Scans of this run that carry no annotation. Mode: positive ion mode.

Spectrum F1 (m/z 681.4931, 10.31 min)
major, 20-50%: 581.318; 522.310; 443.862; 344.134
dominant, above 50% of base peak: 679.434; 580.301; 566.285; 552.377; 520.134; 486.272; 480.273; 379.209; 345.099; 342.784; 300.184; 161.137; 157.086; 135.897

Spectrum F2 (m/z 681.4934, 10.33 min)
major, 20-50%: 608.217; 599.844; 453.235; 225.149
dominant, above 50% of base peak: 678.471; 678.385; 677.451; 655.351; 624.900; 579.302; 547.183; 515.921; 451.204; 409.303; 280.884; 270.970; 226.949; 158.962

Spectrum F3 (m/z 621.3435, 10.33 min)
major, 20-50%: 619.762; 619.541; 619.441; 618.875; 594.277; 563.291; 562.284; 493.256; 487.760; 459.826; 445.217; 301.132; 233.074; 215.180; 158.967; 121.100
dominant, above 50% of base peak: 618.545; 561.284

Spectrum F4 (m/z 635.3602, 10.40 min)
minor, 5-20%: 536.281; 519.260; 504.239; 276.155
major, 20-50%: 563.298; 533.261; 498.892; 462.234; 461.237; 460.225; 459.208; 446.208; 430.907; 362.925; 158.963
dominant, above 50% of base peak: 562.289; 561.282; 226.949

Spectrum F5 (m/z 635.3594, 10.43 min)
minor, 5-20%: 608.296; 607.288; 590.279; 564.297; 535.261; 533.253; 517.255; 498.903; 487.245; 460.219; 430.911; 362.924; 158.967
major, 20-50%: 563.300; 562.285; 461.231; 226.949
dominant, above 50% of base peak: 561.283

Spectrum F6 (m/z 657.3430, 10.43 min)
major, 20-50%: 655.405; 611.362; 587.290; 555.256; 540.254; 524.813; 505.329; 469.213; 431.202; 284.293; 255.228; 238.904; 188.121; 184.885
dominant, above 50% of base peak: 585.289; 539.239; 252.872; 97.868

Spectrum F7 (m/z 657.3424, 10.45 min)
major, 20-50%: 655.361; 592.506; 556.247; 393.100; 266.172; 247.129; 236.992; 200.952
dominant, above 50% of base peak: 655.483; 654.888; 654.489; 640.937; 637.390; 585.291; 539.246; 524.825; 456.829; 324.157

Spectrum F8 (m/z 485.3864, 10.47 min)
major, 20-50%: 483.293; 482.802; 482.264; 426.312; 424.198; 373.719; 281.990; 279.007; 256.270; 254.282; 208.062; 200.961; 177.006; 133.096; 128.954
dominant, above 50% of base peak: 483.536; 482.524; 226.950

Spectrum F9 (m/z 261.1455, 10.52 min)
dominant, above 50% of base peak: 259.147; 259.102; 259.068; 216.787; 188.985; 124.079

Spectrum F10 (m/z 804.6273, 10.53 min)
minor, 5-20%: 712.448; 680.455; 373.112; 301.088; 243.084; 201.045
major, 20-50%: 792.525; 791.524; 722.469; 611.377; 583.343; 385.182; 377.266; 313.276; 226.949
dominant, above 50% of base peak: 721.455; 569.331; 497.312

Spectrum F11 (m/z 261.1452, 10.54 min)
dominant, above 50% of base peak: 259.188; 259.082; 244.926; 241.017; 236.038; 230.932; 194.864; 188.835; 72.039

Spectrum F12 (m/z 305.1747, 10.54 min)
major, 20-50%: 292.912; 271.102
dominant, above 50% of base peak: 303.109; 231.171; 177.086; 123.101

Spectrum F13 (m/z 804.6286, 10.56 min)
major, 20-50%: 800.515; 767.946; 722.461; 693.456; 680.452; 669.406; 569.332; 566.887; 497.239; 430.912; 373.107; 371.176; 362.933; 315.104; 262.227; 158.964
dominant, above 50% of base peak: 721.453; 226.949

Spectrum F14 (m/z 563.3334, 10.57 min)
minor, 5-20%: 560.395; 517.252; 434.240; 433.270; 397.164; 289.147
major, 20-50%: 561.396; 561.261; 536.299; 534.269; 447.218; 430.920; 362.927; 226.951
dominant, above 50% of base peak: 535.307; 535.268; 461.232; 158.965

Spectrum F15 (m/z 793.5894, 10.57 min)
major, 20-50%: 790.825; 660.793; 538.312; 522.600; 499.323; 447.905; 387.122; 342.273; 323.201; 261.126; 243.945; 233.190; 226.947; 165.128
dominant, above 50% of base peak: 537.298; 498.316; 497.304; 270.794

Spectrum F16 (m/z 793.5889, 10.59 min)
minor, 5-20%: 790.496; 660.806; 537.309; 524.830; 499.318; 499.286; 385.188; 335.251; 320.742; 285.245; 239.235; 226.959; 201.026; 185.039; 173.157; 157.061; 123.117
dominant, above 50% of base peak: 497.308

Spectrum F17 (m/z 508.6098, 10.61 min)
major, 20-50%: 506.365; 505.838; 465.376; 461.071; 460.311; 442.931; 440.858; 415.785; 378.905; 282.315; 270.323; 254.281; 183.058
dominant, above 50% of base peak: 441.300; 436.386; 308.259; 287.205; 266.128

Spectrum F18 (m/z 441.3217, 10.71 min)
major, 20-50%: 406.855; 406.209; 399.248; 398.175; 371.159; 331.196; 327.797; 315.158; 291.312; 262.900; 238.905; 226.952; 214.253; 171.002; 111.113
dominant, above 50% of base peak: 439.503; 438.497; 438.243

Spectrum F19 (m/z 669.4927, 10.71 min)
major, 20-50%: 639.472; 456.351; 441.245; 430.905; 427.222; 294.938; 279.182; 277.191; 250.152; 249.148; 158.962; 123.068; 120.066
dominant, above 50% of base peak: 667.404; 498.902; 471.283; 469.276; 226.951

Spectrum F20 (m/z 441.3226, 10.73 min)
major, 20-50%: 439.242; 438.240; 392.193; 378.164; 374.758; 373.369; 373.165; 372.174; 326.774; 308.901; 246.963; 226.955; 219.116; 166.101; 158.987; 105.066
dominant, above 50% of base peak: 439.506; 438.501

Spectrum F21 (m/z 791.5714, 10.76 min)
minor, 5-20%: 585.942; 509.191; 490.883; 475.363; 430.918; 382.846; 272.250; 226.142; 222.230; 195.177
major, 20-50%: 499.301; 498.307; 441.298; 368.876; 158.982
dominant, above 50% of base peak: 535.290; 497.305; 226.955

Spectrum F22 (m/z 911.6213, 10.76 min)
minor, 5-20%: 684.374
major, 20-50%: 909.650; 908.533; 908.464; 772.504; 683.346; 631.329; 523.615; 522.605; 503.244; 495.573; 430.910; 362.927; 347.095; 306.895; 158.962
dominant, above 50% of base peak: 494.570; 226.953

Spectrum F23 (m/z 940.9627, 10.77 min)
minor, 5-20%: 937.538; 634.868; 632.837; 568.410; 566.884; 524.601; 480.824; 451.256; 402.325; 362.924; 328.814; 295.934; 283.164; 281.085; 256.960
major, 20-50%: 523.602; 226.950
dominant, above 50% of base peak: 522.596

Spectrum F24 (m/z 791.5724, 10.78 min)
minor, 5-20%: 789.462; 727.467; 630.471; 590.467; 454.937; 441.295; 430.903; 327.822; 243.088; 218.922; 180.150
major, 20-50%: 536.290; 535.286; 498.309; 317.208; 313.278; 226.948
dominant, above 50% of base peak: 497.308

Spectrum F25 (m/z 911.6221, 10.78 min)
major, 20-50%: 909.529; 867.228; 744.522; 605.898; 573.874; 516.527; 508.582; 495.570; 429.094; 420.889; 362.923; 341.081; 311.309; 199.114; 158.961
dominant, above 50% of base peak: 631.329; 494.564; 226.952

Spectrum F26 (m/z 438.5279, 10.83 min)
major, 20-50%: 369.177; 313.166; 254.877
dominant, above 50% of base peak: 436.293; 395.349; 372.216; 371.163; 343.101; 338.132; 271.341; 250.860; 171.008; 134.101; 130.082

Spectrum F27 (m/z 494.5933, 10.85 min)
major, 20-50%: 492.516; 492.296; 488.860; 473.822; 455.318; 454.142; 453.485; 409.211; 380.811; 377.266; 292.965; 257.098; 242.284; 184.888
dominant, above 50% of base peak: 453.784; 362.919; 226.949; 158.961

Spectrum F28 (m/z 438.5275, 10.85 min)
major, 20-50%: 436.358; 242.278; 106.119
dominant, above 50% of base peak: 436.226; 420.920; 410.299; 372.173; 371.162; 301.150; 301.125; 272.325; 243.286; 215.259; 214.253; 198.032; 186.218; 179.102; 111.945

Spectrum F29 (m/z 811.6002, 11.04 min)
major, 20-50%: 807.508; 640.423; 639.408; 597.358; 570.326; 527.272; 429.170; 362.925; 313.270; 301.088; 227.047; 185.042; 181.043
dominant, above 50% of base peak: 584.362; 569.330; 385.182; 373.107; 226.953

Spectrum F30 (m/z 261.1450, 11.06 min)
dominant, above 50% of base peak: 259.273; 259.202; 259.110; 259.077; 243.880; 218.151; 216.104; 198.037; 189.990; 105.951

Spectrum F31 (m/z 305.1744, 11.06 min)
dominant, above 50% of base peak: 303.118; 249.044; 238.917; 235.124; 219.862; 200.104; 182.148

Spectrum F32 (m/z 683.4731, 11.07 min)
dominant, above 50% of base peak: 660.778; 650.921; 650.439; 641.441; 600.877; 569.253; 550.365; 483.331; 479.083; 379.923; 362.927; 361.228; 284.310; 226.951; 225.194; 195.138; 171.054; 165.123

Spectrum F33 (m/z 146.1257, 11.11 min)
minor, 5-20%: 132.962; 130.066; 123.963; 121.986; 118.131; 104.959; 100.123; 100.107; 78.109; 46.050
major, 20-50%: 105.952
dominant, above 50% of base peak: 133.959; 131.961; 121.966; 103.954

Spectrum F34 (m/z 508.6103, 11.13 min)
dominant, above 50% of base peak: 506.122; 505.320; 505.283; 492.549; 465.305; 441.289; 440.405; 438.240; 414.785; 348.787; 306.896; 300.345; 287.146; 286.300; 270.312; 258.283; 158.959; 142.060

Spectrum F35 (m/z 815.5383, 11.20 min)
trace, below 5%: 559.280; 226.950
minor, 5-20%: 813.649; 769.481; 749.509; 520.303; 470.278; 469.276; 200.948
major, 20-50%: 748.506
dominant, above 50% of base peak: 747.501

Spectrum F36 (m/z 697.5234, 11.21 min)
major, 20-50%: 530.090; 469.269; 449.267; 396.235; 340.302; 325.172; 294.949; 279.156; 247.089; 222.975; 213.145
dominant, above 50% of base peak: 695.481; 694.535; 694.474; 565.515; 430.911; 239.237; 226.951

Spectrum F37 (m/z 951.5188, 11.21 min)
minor, 5-20%: 948.608; 906.470; 770.500; 769.481; 750.511; 749.513; 523.593; 522.594; 519.294; 509.273; 485.358; 362.918; 323.200; 226.952; 223.135
major, 20-50%: 905.465; 748.502
dominant, above 50% of base peak: 747.503

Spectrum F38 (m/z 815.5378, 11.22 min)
trace, below 5%: 813.654
minor, 5-20%: 769.487; 749.509; 519.293; 470.283; 469.276
major, 20-50%: 748.504
dominant, above 50% of base peak: 747.503

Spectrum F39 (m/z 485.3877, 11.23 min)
major, 20-50%: 482.258; 468.351; 441.293; 427.262; 421.219; 415.192; 352.810; 320.139; 304.927; 265.956; 254.184; 252.123; 191.098; 184.885
dominant, above 50% of base peak: 483.538; 483.341; 482.533; 442.302

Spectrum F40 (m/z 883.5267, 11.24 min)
minor, 5-20%: 881.587; 881.514; 881.057; 815.521; 749.507; 519.295; 515.258; 499.363; 469.276; 462.231; 458.859; 246.973; 226.950; 217.106; 200.953; 158.963
major, 20-50%: 748.507
dominant, above 50% of base peak: 747.500

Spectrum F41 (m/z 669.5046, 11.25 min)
major, 20-50%: 667.987; 667.491; 666.384; 640.442; 498.890; 430.911; 429.031; 313.292; 311.290; 295.163; 294.934; 283.267; 235.127; 231.194; 158.964
dominant, above 50% of base peak: 667.400; 362.921; 226.950

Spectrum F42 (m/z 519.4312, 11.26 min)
major, 20-50%: 516.327; 473.056; 464.545; 452.164; 408.124; 395.728; 385.201; 384.994; 314.173; 278.747; 276.197; 271.327; 244.919; 244.035; 144.120
dominant, above 50% of base peak: 517.372; 270.314; 216.920

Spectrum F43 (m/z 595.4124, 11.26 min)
minor, 5-20%: 592.355; 554.337; 553.336; 525.303; 499.284; 442.218; 441.216; 327.757; 290.152; 284.058; 252.875; 251.131; 226.950; 222.119; 184.889; 158.960
major, 20-50%: 498.284
dominant, above 50% of base peak: 497.278

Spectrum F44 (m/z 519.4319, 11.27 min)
major, 20-50%: 517.419; 517.362; 517.253; 510.215; 503.315; 464.521; 421.257; 381.310; 353.374; 353.221; 323.831; 302.097; 243.939; 226.952; 209.111; 173.149; 111.115
dominant, above 50% of base peak: 270.315

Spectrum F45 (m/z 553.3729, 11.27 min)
trace, below 5%: 551.013
minor, 5-20%: 553.377; 551.634; 551.356; 550.627; 499.283; 492.548; 441.216; 284.260
major, 20-50%: 498.283
dominant, above 50% of base peak: 497.279

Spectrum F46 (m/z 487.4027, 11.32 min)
minor, 5-20%: 482.522; 477.451; 470.182; 422.232; 232.125; 219.140; 213.027
major, 20-50%: 485.342; 484.535; 462.541; 421.905; 376.861; 339.110; 226.953; 158.964; 93.065
dominant, above 50% of base peak: 485.791; 485.291

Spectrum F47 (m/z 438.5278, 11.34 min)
major, 20-50%: 436.507; 436.454; 406.731; 393.155; 382.363; 372.172; 364.671; 357.162; 346.786; 322.859; 315.155; 286.312; 240.275; 237.026; 186.217; 163.994; 111.115
dominant, above 50% of base peak: 214.250

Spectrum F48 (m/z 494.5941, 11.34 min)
minor, 5-20%: 492.404; 454.804; 362.926; 357.136; 243.286
major, 20-50%: 491.360; 491.311; 455.313; 430.911; 358.955; 285.203; 276.793; 239.243; 189.157; 184.893; 158.965; 152.972
dominant, above 50% of base peak: 226.950

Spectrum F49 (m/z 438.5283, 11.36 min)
dominant, above 50% of base peak: 436.221; 399.238; 395.233; 375.189; 371.160; 331.166; 322.860; 315.159; 293.094; 287.078; 286.306; 253.869; 226.949; 214.255; 186.897; 185.098; 174.994; 165.012

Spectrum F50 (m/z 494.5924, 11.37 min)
major, 20-50%: 492.320; 491.763; 489.801; 477.311; 463.284; 455.305; 454.774; 413.124; 395.181; 363.784; 362.923; 286.188; 274.783; 271.323; 270.311; 158.970; 156.164
dominant, above 50% of base peak: 226.950

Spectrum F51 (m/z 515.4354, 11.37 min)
minor, 5-20%: 513.420; 497.423; 491.207; 451.241; 433.187; 397.217; 349.228; 301.902; 255.279; 243.124; 238.111; 194.113; 158.961
major, 20-50%: 301.215; 243.937; 237.108
dominant, above 50% of base peak: 512.568; 193.117

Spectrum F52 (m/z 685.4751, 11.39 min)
minor, 5-20%: 657.242; 651.941; 644.533; 552.333; 514.280; 440.274; 437.314; 430.913; 362.925; 353.324; 320.882; 318.864; 282.815; 277.203; 226.947; 197.972; 158.964
dominant, above 50% of base peak: 683.429

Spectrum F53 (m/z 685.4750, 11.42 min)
minor, 5-20%: 682.557; 639.407; 598.889; 539.589; 464.533; 393.128; 391.331; 291.221; 257.137; 228.022; 227.951; 193.086; 179.099; 165.016; 158.964; 118.920
major, 20-50%: 226.950
dominant, above 50% of base peak: 683.436

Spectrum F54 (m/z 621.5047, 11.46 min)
major, 20-50%: 435.303; 378.899; 327.137; 317.214; 311.305; 277.218; 277.174; 235.127; 226.952; 181.043; 155.032; 123.114
dominant, above 50% of base peak: 619.391; 477.364; 407.271; 394.260; 211.057; 138.028

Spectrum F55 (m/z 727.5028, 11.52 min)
major, 20-50%: 469.262; 430.923; 420.891; 340.183; 337.108; 287.135; 218.924; 199.080
dominant, above 50% of base peak: 725.570; 695.414; 686.434; 685.432; 592.815; 525.823; 509.385; 362.921; 320.859; 226.951

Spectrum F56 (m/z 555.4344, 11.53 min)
major, 20-50%: 553.846; 552.603; 519.820; 492.563; 464.515; 408.345; 352.904; 343.220; 320.868; 312.302; 287.146; 218.174; 216.938; 205.118
dominant, above 50% of base peak: 553.374; 551.833; 508.556; 254.281

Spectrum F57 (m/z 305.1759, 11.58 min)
dominant, above 50% of base peak: 303.144; 303.095; 236.906; 203.959; 134.041

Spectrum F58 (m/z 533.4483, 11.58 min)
major, 20-50%: 531.567; 531.383; 499.299; 497.309; 453.757; 430.917; 318.799; 277.134; 273.798; 230.925; 227.953; 216.918; 158.965; 151.149; 146.112
dominant, above 50% of base peak: 531.393; 531.344; 226.949

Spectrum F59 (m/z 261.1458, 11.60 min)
major, 20-50%: 259.150; 247.134; 173.169; 126.968
dominant, above 50% of base peak: 259.085

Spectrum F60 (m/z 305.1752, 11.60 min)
dominant, above 50% of base peak: 303.139; 302.127; 236.909; 153.201

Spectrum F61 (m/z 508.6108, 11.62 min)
major, 20-50%: 355.310; 352.902; 338.373; 291.149; 255.299; 240.269; 185.109; 156.072
dominant, above 50% of base peak: 492.552; 439.147; 371.160; 313.181; 304.976; 292.023; 270.313; 256.294; 256.263; 254.279

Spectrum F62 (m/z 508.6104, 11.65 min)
major, 20-50%: 505.423; 486.838; 469.686; 422.225; 371.163; 349.233; 283.318; 282.315; 254.287; 232.106; 155.067; 152.146; 125.041
dominant, above 50% of base peak: 505.332; 492.548; 439.152; 307.727; 226.951

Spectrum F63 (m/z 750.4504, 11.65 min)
minor, 5-20%: 747.568; 746.957; 746.876; 746.840; 712.389; 709.485; 702.864; 691.465; 669.979; 639.271; 401.207; 259.979; 226.954; 165.016; 153.049
dominant, above 50% of base peak: 711.380; 710.386; 709.381

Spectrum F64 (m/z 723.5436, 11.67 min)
minor, 5-20%: 508.588; 212.207
major, 20-50%: 721.519; 685.437; 497.291; 496.297; 470.286; 463.894; 405.387; 285.242; 226.953; 226.926; 210.985; 203.054; 103.044
dominant, above 50% of base peak: 721.460; 495.293; 469.277

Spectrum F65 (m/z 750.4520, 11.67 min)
minor, 5-20%: 748.833; 747.856; 746.850; 746.434; 695.355; 694.337; 665.437; 653.321; 458.791; 331.149; 317.143; 252.887; 226.954; 158.965
major, 20-50%: 712.386; 710.380
dominant, above 50% of base peak: 711.380; 709.381

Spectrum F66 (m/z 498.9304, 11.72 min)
minor, 5-20%: 496.866; 496.570; 496.325; 463.273; 430.912; 364.933; 294.934; 273.176; 255.283; 232.904; 228.870; 227.954; 226.172; 171.949; 158.965
major, 20-50%: 495.568; 362.926
dominant, above 50% of base peak: 226.951

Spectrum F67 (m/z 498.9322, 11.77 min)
minor, 5-20%: 497.359; 497.282; 496.392; 496.309; 495.575; 463.269; 458.946; 431.902; 430.917; 363.927; 333.152; 295.941; 287.123; 159.972
major, 20-50%: 496.578; 362.924; 158.964
dominant, above 50% of base peak: 226.951

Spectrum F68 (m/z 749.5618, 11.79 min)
trace, below 5%: 713.396; 522.308; 337.273; 226.950
minor, 5-20%: 693.347; 521.307; 470.286; 285.243
major, 20-50%: 712.383; 711.383; 710.385; 469.278
dominant, above 50% of base peak: 709.383

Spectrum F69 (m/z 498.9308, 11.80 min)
minor, 5-20%: 497.316; 496.573; 495.569; 495.338; 430.911; 426.176; 364.995; 362.929; 305.076; 294.938; 274.804; 263.120; 227.950; 187.056; 158.962; 90.977
major, 20-50%: 287.196
dominant, above 50% of base peak: 226.950

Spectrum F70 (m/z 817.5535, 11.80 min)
trace, below 5%: 814.599; 771.496; 560.957; 291.194; 259.083; 241.079
minor, 5-20%: 815.651; 815.514; 815.057; 813.639; 772.511; 751.523; 562.296; 521.303; 470.283; 469.282
dominant, above 50% of base peak: 750.521; 749.518

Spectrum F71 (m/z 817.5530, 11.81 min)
trace, below 5%: 813.661; 772.498; 752.522; 509.277; 447.296; 226.950
minor, 5-20%: 751.519; 750.579; 521.310; 469.278; 285.237
major, 20-50%: 815.508; 750.520
dominant, above 50% of base peak: 749.514

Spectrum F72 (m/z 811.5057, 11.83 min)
minor, 5-20%: 674.971; 105.067
major, 20-50%: 809.500; 809.435; 807.517; 647.405; 585.226; 584.256; 583.243; 354.893; 291.195; 290.178; 265.967; 146.113; 129.986
dominant, above 50% of base peak: 749.515; 555.218; 226.948

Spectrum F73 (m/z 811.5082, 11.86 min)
minor, 5-20%: 795.745; 501.463; 472.342; 131.007
major, 20-50%: 809.547; 809.441; 808.534; 584.253; 556.209; 555.222; 469.272; 362.926; 329.028; 265.957; 226.951; 197.976; 158.965
dominant, above 50% of base peak: 583.251

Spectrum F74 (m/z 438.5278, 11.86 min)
dominant, above 50% of base peak: 436.409; 419.387; 416.429; 399.176; 371.166; 352.398; 341.985; 297.854; 295.803; 242.288; 219.207; 214.259; 150.028; 125.127

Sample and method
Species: Cyanobacteria
Instrument: maXis
Preparation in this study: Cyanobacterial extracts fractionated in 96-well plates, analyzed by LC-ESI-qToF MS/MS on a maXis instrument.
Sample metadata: method: LC-ESI-qToF MS/MS, maXis
Title: Cyanobacteria
